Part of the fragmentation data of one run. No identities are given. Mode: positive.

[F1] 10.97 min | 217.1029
strong (>30%): 217.103
medium (5-30%): 133.930 194.958 153.936 205.789 213.147 135.923 175.079 210.914 169.942

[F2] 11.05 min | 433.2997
strong (>30%): 433.299 179.001
medium (5-30%): 431.252 197.010 431.347 164.983 195.994 215.027 198.013 213.005

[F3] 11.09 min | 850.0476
strong (>30%): 808.003
medium (5-30%): 850.045 184.074 809.005 847.549 675.979 577.534 847.609 847.466 429.095

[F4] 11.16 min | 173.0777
strong (>30%): 173.077
medium (5-30%): 77.007 102.952 129.077 133.930 151.945 84.065 166.953 141.951
weak (<5%): 150.968

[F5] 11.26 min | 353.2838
strong (>30%): 353.284 331.299
medium (5-30%): 77.005 349.322 285.254 332.299 131.085 313.294 93.039 242.840

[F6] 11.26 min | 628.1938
strong (>30%): 371.099 355.070 223.063 299.058
medium (5-30%): 285.007 445.118 356.078 357.066 373.088 372.101

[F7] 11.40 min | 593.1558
strong (>30%): 355.067 352.253 590.487 239.096 591.482 299.058 356.063 591.393
medium (5-30%): 357.073 124.005

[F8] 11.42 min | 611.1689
strong (>30%): 355.068 371.100 609.341 223.064 356.065 285.010
medium (5-30%): 609.398 299.056 225.039 608.483

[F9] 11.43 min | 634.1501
strong (>30%): 634.152 225.040 373.094 374.101 358.064
medium (5-30%): 226.051 348.259 631.413 447.110 357.071

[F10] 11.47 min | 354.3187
strong (>30%): 354.318 331.311
medium (5-30%): 314.250 127.081 332.303 109.026 132.096 335.047 95.017 113.119

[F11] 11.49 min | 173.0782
strong (>30%): 173.078
medium (5-30%): 133.929 153.961 130.054 140.955 136.090

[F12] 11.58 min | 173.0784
strong (>30%): 173.077
medium (5-30%): 130.060 133.930 143.977 150.942 84.080 158.072

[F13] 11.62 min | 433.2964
strong (>30%): 433.297 197.012 229.004 198.993 213.006 194.996
medium (5-30%): 184.075 178.999 196.972 210.993

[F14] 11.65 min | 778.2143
strong (>30%): 371.100 184.073 223.062 299.059 355.071 225.042 372.102 429.087 447.104 774.572

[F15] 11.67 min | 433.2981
strong (>30%): 433.300 194.995
medium (5-30%): 197.010 184.073 214.986 425.303 229.004 412.772 267.093 281.115

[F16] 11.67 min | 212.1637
strong (>30%): 130.086 212.165 195.130
medium (5-30%): 183.074 137.085 172.065 111.115 154.096 129.970 191.890

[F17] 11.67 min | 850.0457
strong (>30%): 808.001
medium (5-30%): 184.072 675.989 355.073 809.002 850.042 605.545 834.516 313.276 846.606

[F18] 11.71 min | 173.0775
strong (>30%): 173.079
medium (5-30%): 151.938 159.115 122.085
weak (<5%): 132.904

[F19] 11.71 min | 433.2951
strong (>30%): 433.300 194.992 213.009
medium (5-30%): 197.011 267.083 184.069 229.007 214.979 179.001 169.045

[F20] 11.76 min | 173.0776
strong (>30%): 173.078
medium (5-30%): 133.929 151.940 133.077
weak (<5%): 140.973

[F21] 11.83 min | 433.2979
strong (>30%): 433.296
medium (5-30%): 184.070 213.012 229.005 268.093 197.011 164.990 198.992 179.002 195.000

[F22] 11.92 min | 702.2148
strong (>30%): 355.069 371.101 223.061 299.061 445.114 184.071 429.087
medium (5-30%): 446.126 359.027 372.101

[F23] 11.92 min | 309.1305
strong (>30%): 309.129
medium (5-30%): 115.967 307.241 306.900 171.010 147.048 307.191 243.918

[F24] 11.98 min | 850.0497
strong (>30%): 808.001 850.046 184.074
medium (5-30%): 809.010 371.103 675.967 299.062 305.975 238.960 355.072

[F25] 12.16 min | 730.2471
strong (>30%): 184.073
medium (5-30%): 727.478 728.481 730.240 727.975 727.430
weak (<5%): 728.142 727.142 125.000 211.094

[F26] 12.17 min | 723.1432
strong (>30%): 184.075
medium (5-30%): 719.555 685.429 719.811 720.580 203.127 562.559 720.281 721.482 79.053

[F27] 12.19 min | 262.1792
strong (>30%): 262.182
medium (5-30%): 167.099 220.871 231.076 202.075 219.127 140.046 123.079 204.141 220.168

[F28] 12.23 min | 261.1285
strong (>30%): 261.131
medium (5-30%): 234.960 201.100 215.104 134.064 191.895 230.870 199.932 220.860 220.168

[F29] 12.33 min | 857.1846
strong (>30%): 857.187
medium (5-30%): 299.062 371.100 357.068 372.104 356.074 430.088 373.099 225.045 223.063

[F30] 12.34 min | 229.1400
strong (>30%): 229.138
medium (5-30%): 212.168 163.961 182.885 186.970 131.085 167.060 188.956 141.981 181.972

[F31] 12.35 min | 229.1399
strong (>30%): 229.141
medium (5-30%): 211.128 186.975 148.085 129.972 217.099 149.071 212.100 190.901 184.886

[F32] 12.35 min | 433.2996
strong (>30%): 433.299
medium (5-30%): 213.007 229.000 247.011 197.013 198.989 281.106 214.985 179.003 431.349

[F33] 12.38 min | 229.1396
strong (>30%): 229.140
medium (5-30%): 211.125 189.118 181.976 136.957 186.979 149.105 118.973 212.127 163.969

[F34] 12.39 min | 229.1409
strong (>30%): 229.139
medium (5-30%): 211.124 145.951 168.062 187.122 189.114 90.979 147.957 187.953 119.977

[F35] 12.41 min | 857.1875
strong (>30%): 857.185
medium (5-30%): 355.065 853.590 299.058 357.070 373.097 446.119 223.064 854.600 855.207

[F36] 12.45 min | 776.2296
strong (>30%): 184.073 355.070 371.099 299.064 445.115 774.602 773.581 357.066
medium (5-30%): 503.112 223.070

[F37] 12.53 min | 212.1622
strong (>30%): 130.088 212.161
medium (5-30%): 119.055 194.125 131.093 168.072 199.994

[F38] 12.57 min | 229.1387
strong (>30%): 229.139
medium (5-30%): 163.963 167.071 119.973 181.985
weak (<5%): 129.969 143.988 116.973 213.106 141.978

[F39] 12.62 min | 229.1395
strong (>30%): 229.140
medium (5-30%): 163.965 181.970 147.083 213.117 129.974 189.076 146.956 130.087 187.095

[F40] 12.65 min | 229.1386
strong (>30%): 229.141
medium (5-30%): 204.987 163.963 187.996 80.947 181.978 117.963
weak (<5%): 145.956 184.904 211.122

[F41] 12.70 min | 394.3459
strong (>30%): 394.344
medium (5-30%): 134.095
weak (<5%): 300.222 309.249 279.297 349.995 292.069 297.167 332.185 355.799

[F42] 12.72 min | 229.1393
strong (>30%): 229.140
medium (5-30%): 186.978 163.964 211.127 119.973 142.996 224.986 135.972 145.955
weak (<5%): 204.981

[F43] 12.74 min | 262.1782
strong (>30%): 262.181
medium (5-30%): 234.195 203.152 217.162 237.999 202.099 205.111 159.111 240.876
weak (<5%): 80.948

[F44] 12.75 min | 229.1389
strong (>30%): 229.137
medium (5-30%): 163.966 145.951 211.128 150.062 148.085 181.975
weak (<5%): 149.069 162.907 189.114

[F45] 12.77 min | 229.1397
strong (>30%): 229.138
medium (5-30%): 163.965 118.971 186.980 124.074 149.073 171.099 129.955 163.939 189.117

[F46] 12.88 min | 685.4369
strong (>30%): 685.434
medium (5-30%): 683.566 682.469 683.464
weak (<5%): 682.661 508.332 665.440 409.268 204.089 550.581

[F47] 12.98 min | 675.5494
strong (>30%): 675.557
medium (5-30%): 673.546 673.469 672.465 672.569 184.113 563.373 658.510 393.922 414.798

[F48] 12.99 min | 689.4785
strong (>30%): 689.476 451.282 343.224
medium (5-30%): 687.503 452.281 687.576 686.465 686.432 671.465 369.236

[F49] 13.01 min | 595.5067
strong (>30%): 595.508
medium (5-30%): 268.294
weak (<5%): 433.301 529.500 593.481 282.277 579.465 462.327 263.242 283.106

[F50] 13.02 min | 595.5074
strong (>30%): 595.505
weak (<5%): 311.295 593.363 592.477 171.019 166.089 238.847 208.870 575.531 593.479

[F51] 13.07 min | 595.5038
strong (>30%): 595.507
weak (<5%): 592.477 434.304 592.565 433.293 576.535 181.081 546.501 275.160 593.486

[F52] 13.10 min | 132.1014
strong (>30%): 132.100 111.020 97.010 98.005 86.099 89.003 112.018 120.024 88.004 101.010

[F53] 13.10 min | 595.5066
strong (>30%): 595.506
medium (5-30%): 136.117
weak (<5%): 593.317 268.298 286.312 293.250 592.553 575.553 298.313 571.958

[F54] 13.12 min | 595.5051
strong (>30%): 595.506
medium (5-30%): 593.483 302.199
weak (<5%): 277.875 593.517 268.304 511.484 206.132 300.084 340.355

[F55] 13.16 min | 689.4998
strong (>30%): 689.496
medium (5-30%): 686.574 686.514 517.374 223.062 252.279 300.059 686.798 687.547 235.166

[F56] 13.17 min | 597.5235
strong (>30%): 597.523 595.508
medium (5-30%): 595.400
weak (<5%): 595.352 187.151 111.114 268.945 214.994 202.984 460.559

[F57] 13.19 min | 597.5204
strong (>30%): 597.523 595.504
weak (<5%): 594.636 433.295 197.006 594.599 218.099 481.404 244.828 151.016

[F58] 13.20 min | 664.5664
strong (>30%): 664.563
medium (5-30%): 600.560 661.567 661.441 438.300
weak (<5%): 347.281 149.098 662.579 517.425 523.470

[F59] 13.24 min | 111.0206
strong (>30%): 88.008 106.015 97.009 107.013 109.017
medium (5-30%): 93.044 91.004 82.940

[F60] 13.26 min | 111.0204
strong (>30%): 88.006 97.009 100.012 79.004 109.022
medium (5-30%): 79.063 98.006 100.100 78.917 79.095

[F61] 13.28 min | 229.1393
strong (>30%): 229.139
medium (5-30%): 189.116 184.889 181.978 186.977 211.123 148.088 107.898 165.964 187.100

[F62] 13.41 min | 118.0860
strong (>30%): 118.086
medium (5-30%): 107.882

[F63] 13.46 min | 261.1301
strong (>30%): 254.153 165.061 228.893 123.078 163.077 230.864 243.866 192.873 237.988 90.978

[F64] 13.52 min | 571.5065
strong (>30%): 571.503
weak (<5%): 568.441 569.455 109.103 551.018 568.577 569.416 568.503 404.742 125.133

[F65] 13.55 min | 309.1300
strong (>30%): 309.128
medium (5-30%): 95.086 111.054 232.925 240.910 151.144 107.085 224.953 307.116 307.149

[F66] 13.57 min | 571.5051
strong (>30%): 571.505
medium (5-30%): 569.475
weak (<5%): 133.086 505.501 212.063 228.888 339.129 349.311 157.120 296.790

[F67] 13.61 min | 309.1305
strong (>30%): 309.129
medium (5-30%): 184.889 90.975 191.900 270.275 267.126 307.193 307.267 273.968 236.134

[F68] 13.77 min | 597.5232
strong (>30%): 597.520
weak (<5%): 291.155 225.043 359.218 137.131 141.130 497.270 407.297 462.875 150.109

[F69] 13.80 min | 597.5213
strong (>30%): 597.520
weak (<5%): 595.529 416.302 305.243 242.275 182.189 198.985 239.122 393.052 555.387

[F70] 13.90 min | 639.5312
strong (>30%): 639.533
medium (5-30%): 637.520 636.617 637.297 637.942 329.284 622.607 197.013 359.198 409.275

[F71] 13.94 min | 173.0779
strong (>30%): 173.075
medium (5-30%): 172.072 172.098

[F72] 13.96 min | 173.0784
strong (>30%): 173.078
medium (5-30%): 133.929
weak (<5%): 162.100

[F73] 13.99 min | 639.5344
strong (>30%): 639.534
medium (5-30%): 637.511 264.239 392.008 266.280 618.614 252.262 264.270 133.088 153.003

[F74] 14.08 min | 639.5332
strong (>30%): 639.532
medium (5-30%): 637.504 637.540 636.949 521.473 619.629 226.936 456.765 620.576 330.251

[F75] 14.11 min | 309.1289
strong (>30%): 309.128
medium (5-30%): 90.977 307.181 241.976 107.085 125.133 268.283 140.909 181.153 224.100

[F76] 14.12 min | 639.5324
strong (>30%): 639.529
medium (5-30%): 618.635 637.512 332.264
weak (<5%): 637.326 637.177 636.554 221.219 407.308 424.809

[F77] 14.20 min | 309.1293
strong (>30%): 309.127
medium (5-30%): 80.948 307.194 184.889 307.154 186.010 295.100 82.946 141.129 140.070

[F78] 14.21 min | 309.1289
strong (>30%): 309.131
medium (5-30%): 307.140 270.168 195.115 220.902 307.206 137.039 140.902
weak (<5%): 239.124

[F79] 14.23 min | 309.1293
strong (>30%): 309.130
medium (5-30%): 181.016 205.085 219.016 130.980 140.901 97.104 81.073 186.101 225.080

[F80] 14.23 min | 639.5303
strong (>30%): 639.529
medium (5-30%): 636.535 224.970 613.469 301.256 238.984 637.384 636.149 527.445 210.990

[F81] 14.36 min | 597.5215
strong (>30%): 597.522
medium (5-30%): 595.513
weak (<5%): 314.282 535.497 157.088 267.089 570.325 594.629 498.302 365.156

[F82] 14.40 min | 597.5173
strong (>30%): 597.521
medium (5-30%): 595.359 595.385
weak (<5%): 594.597 328.808 411.156 492.561 594.538 151.091 435.271

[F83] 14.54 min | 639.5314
strong (>30%): 639.533
medium (5-30%): 101.073 637.521
weak (<5%): 281.302 636.462 637.476 119.044 399.949 541.496 578.496

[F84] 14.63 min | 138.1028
strong (>30%): 138.102
medium (5-30%): 80.052

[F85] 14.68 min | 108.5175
strong (>30%): 98.013
medium (5-30%): 97.009 100.011 106.017

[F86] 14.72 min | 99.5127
strong (>30%): 97.010 88.005
medium (5-30%): 87.005 98.008 96.010
weak (<5%): 89.003 74.938 92.949 78.999 77.999

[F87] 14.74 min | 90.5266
strong (>30%): 87.005
medium (5-30%): 88.006 88.024 78.000 79.000 79.018
weak (<5%): 89.001 79.995 82.999

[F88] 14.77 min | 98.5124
strong (>30%): 87.005 96.010
medium (5-30%): 97.011 88.005 77.999 86.007
weak (<5%): 88.951 95.034 90.947 95.009

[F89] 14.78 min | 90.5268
strong (>30%): 87.005
medium (5-30%): 78.000 88.025 88.005
weak (<5%): 79.017 89.005 79.001

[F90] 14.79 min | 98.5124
strong (>30%): 87.005 96.010
medium (5-30%): 97.010 78.000 88.006 86.007
weak (<5%): 90.949 95.013 83.001 86.982

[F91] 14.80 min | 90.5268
strong (>30%): 87.005
medium (5-30%): 88.005 78.000 88.024
weak (<5%): 79.017 82.997 89.002

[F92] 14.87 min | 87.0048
strong (>30%): 87.005
medium (5-30%): 84.017 78.000

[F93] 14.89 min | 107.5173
strong (>30%): 87.004 97.954 76.999 86.007 93.021
medium (5-30%): 96.012 100.015 104.008 95.011 88.911

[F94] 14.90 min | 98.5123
strong (>30%): 87.005 96.010
medium (5-30%): 77.999 95.013
weak (<5%): 90.950 86.008 88.006 97.009 82.996

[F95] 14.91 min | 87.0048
strong (>30%): 87.004
medium (5-30%): 84.015 84.997

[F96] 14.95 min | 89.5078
strong (>30%): 87.005
medium (5-30%): 78.000 86.008
weak (<5%): 88.005 82.998

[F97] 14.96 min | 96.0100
strong (>30%): 87.005 86.008 96.010
medium (5-30%): 90.947 77.001 78.001
weak (<5%): 84.017 91.092 94.013 83.039

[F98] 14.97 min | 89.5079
strong (>30%): 87.005
medium (5-30%): 78.000
weak (<5%): 86.007 88.006 82.997

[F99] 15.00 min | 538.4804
strong (>30%): 510.003 519.000
medium (5-30%): 507.495 335.164 461.310 489.481 430.711 510.507 516.489 525.993

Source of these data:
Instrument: maXis
Study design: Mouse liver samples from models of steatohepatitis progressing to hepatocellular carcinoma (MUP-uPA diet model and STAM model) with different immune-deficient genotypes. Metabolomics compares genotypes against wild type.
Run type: blank
Study: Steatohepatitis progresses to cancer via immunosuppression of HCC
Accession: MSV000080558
